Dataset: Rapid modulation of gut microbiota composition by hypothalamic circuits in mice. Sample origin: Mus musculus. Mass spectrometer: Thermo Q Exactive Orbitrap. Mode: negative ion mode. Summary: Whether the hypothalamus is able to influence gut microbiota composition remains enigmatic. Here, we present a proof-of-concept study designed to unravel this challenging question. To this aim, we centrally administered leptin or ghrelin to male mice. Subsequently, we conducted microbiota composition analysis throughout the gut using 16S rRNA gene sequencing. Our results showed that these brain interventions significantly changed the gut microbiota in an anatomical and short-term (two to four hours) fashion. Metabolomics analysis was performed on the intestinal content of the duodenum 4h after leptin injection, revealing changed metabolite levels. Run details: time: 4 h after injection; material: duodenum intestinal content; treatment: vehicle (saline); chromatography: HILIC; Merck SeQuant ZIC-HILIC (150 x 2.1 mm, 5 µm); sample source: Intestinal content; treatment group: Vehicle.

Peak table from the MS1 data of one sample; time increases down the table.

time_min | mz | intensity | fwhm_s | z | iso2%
24.58 | 172.9421 | 2.5e4 | 25 | - | -
24.58 | 184.9029 | 2.5e4 | 32 | - | -
24.63 | 182.9985 | 1.1e5 | 61 | - | -
24.63 | 222.8304 | 3.8e4 | 35 | - | -
24.74 | 90.9805 | 3.4e5 | 16 | - | -
24.74 | 130.9935 | 4.5e4 | 61 | - | -
24.74 | 162.0572 | 3.7e4 | 80 | - | -
24.90 | 128.8793 | 2.8e4 | 29 | - | -
24.95 | 265.9504 | 6.1e4 | 22 | - | -
24.95 | 162.9835 | 4.7e4 | 102 | - | -
24.95 | 174.0419 | 4.6e4 | 35 | - | -
24.95 | 347.8611 | 4.0e4 | 35 | - | -
24.95 | 159.0676 | 3.9e4 | 16 | - | -
25.00 | 146.9841 | 9.8e4 | 89 | - | -
25.06 | 90.9803 | 2.8e5 | 16 | - | -
25.06 | 224.9092 | 1.5e5 | 157 | - | -
25.06 | 195.9067 | 8.1e4 | 64 | - | -
25.06 | 91.9908 | 7.8e4 | 64 | - | -
25.06 | 187.8708 | 7.6e4 | 54 | - | -
25.06 | 160.8802 | 4.9e4 | 38 | - | -
25.06 | 84.9437 | 3.7e4 | 19 | - | -
25.11 | 146.9611 | 7.2e4 | 26 | - | -
25.11 | 189.8707 | 5.9e4 | 157 | - | -
25.11 | 90.9115 | 4.1e4 | 131 | - | -
25.11 | 114.0208 | 3.5e4 | 51 | - | -
25.11 | 241.9897 | 3.4e4 | 19 | - | -
25.11 | 176.0395 | 3.1e4 | 38 | - | -
25.16 | 113.0258 | 5.1e4 | 29 | - | -
25.16 | 188.9339 | 4.4e4 | 70 | - | -
25.16 | 453.2860 | 4.3e4 | 13 | - | -
25.22 | 91.0276 | 4.2e5 | 77 | - | -
25.22 | 157.0129 | 3.3e5 | 420 | - | -
25.22 | 122.8956 | 3.0e5 | 151 | - | -
25.22 | 207.9192 | 2.0e5 | 212 | - | -
25.22 | 209.9496 | 1.6e5 | 150 | - | -
25.22 | 182.9976 | 1.3e5 | 54 | - | -
25.22 | 173.0941 | 5.1e4 | 109 | - | -
25.22 | 152.9970 | 2.9e4 | 22 | - | -
25.22 | 304.2363 | 2.9e4 | 29 | - | -
25.27 | 148.0450 | 3.5e5 | 19 | - | -
25.27 | 209.0673 | 3.5e5 | 16 | - | -
25.27 | 164.0727 | 2.7e5 | 26 | - | -
25.27 | 130.0885 | 2.0e5 | 29 | - | -
25.27 | 213.8840 | 1.9e5 | 199 | - | -
25.27 | 91.0156 | 1.5e5 | 26 | - | -
25.27 | 188.8956 | 1.3e5 | 122 | - | -
25.27 | 161.0467 | 1.2e5 | 26 | - | -
25.27 | 195.0518 | 1.2e5 | 19 | - | -
25.27 | 193.0363 | 1.1e5 | 51 | - | -
25.27 | 74.0249 | 8.1e4 | 26 | - | -
25.27 | 90.9864 | 7.3e4 | 205 | - | -
25.27 | 180.0675 | 7.2e4 | 93 | - | -
25.27 | 327.2331 | 6.3e4 | 176 | - | -
25.27 | 94.9726 | 5.6e4 | 22 | - | -
25.27 | 183.8492 | 5.0e4 | 83 | - | -
25.27 | 147.0311 | 4.8e4 | 29 | - | -
25.27 | 144.0465 | 4.7e4 | 29 | - | -
25.27 | 248.0774 | 4.6e4 | 22 | - | -
25.32 | 90.9812 | 4.3e5 | 38 | - | -
25.32 | 68.9958 | 4.0e5 | 89 | - | -
25.32 | 240.9024 | 1.3e5 | 54 | - | -
25.32 | 187.1096 | 1.2e5 | 35 | - | -
25.32 | 123.0628 | 1.0e5 | 42 | - | -
25.32 | 187.8734 | 8.1e4 | 35 | - | -
25.32 | 214.8917 | 6.4e4 | 151 | - | -
25.32 | 131.0475 | 5.4e4 | 122 | - | -
25.32 | 118.9321 | 5.0e4 | 19 | - | -
25.32 | 118.0061 | 3.6e4 | 26 | - | -
25.32 | 199.1098 | 3.3e4 | 19 | - | -
25.32 | 205.8404 | 3.3e4 | 26 | - | -
25.38 | 186.8984 | 4.1e5 | 192 | - | -
25.38 | 212.8854 | 4.0e5 | 192 | - | -
25.38 | 182.9808 | 1.3e5 | 58 | - | -
25.38 | 170.8851 | 9.8e4 | 115 | - | -
25.38 | 213.9173 | 6.6e4 | 35 | - | -
25.38 | 185.8460 | 3.2e4 | 29 | - | -
25.43 | 187.8531 | 1.1e5 | 131 | - | -
25.43 | 124.8924 | 9.4e4 | 135 | - | -
25.43 | 178.9213 | 5.4e4 | 176 | - | -
25.43 | 192.0675 | 4.9e4 | 115 | - | -
25.43 | 188.8588 | 3.8e4 | 22 | - | -
25.43 | 292.8962 | 3.6e4 | 32 | - | -
25.43 | 139.8739 | 3.4e4 | 64 | - | -
25.43 | 184.9030 | 3.4e4 | 42 | - | -
25.43 | 162.8332 | 3.0e4 | 29 | - | -
25.48 | 187.8550 | 7.3e4 | 26 | - | -
25.48 | 90.9881 | 6.4e4 | 80 | - | -
25.48 | 134.0507 | 3.7e4 | 22 | - | -
25.54 | 325.2385 | 3.4e4 | 26 | - | -
25.54 | 322.8391 | 3.3e4 | 35 | - | -
25.64 | 91.0192 | 6.9e4 | 67 | - | -
25.64 | 91.0217 | 5.8e4 | 58 | - | -
25.64 | 128.8793 | 5.1e4 | 231 | - | -
25.64 | 153.9011 | 3.8e4 | 51 | - | -
25.64 | 182.9217 | 2.8e4 | 32 | - | -
25.70 | 197.8529 | 9.6e4 | 93 | - | -
25.70 | 157.8845 | 8.0e4 | 157 | - | -
25.70 | 115.0162 | 3.3e4 | 35 | - | -
25.75 | 170.8718 | 1.4e5 | 279 | - | -
25.75 | 239.9040 | 1.4e5 | 80 | - | -
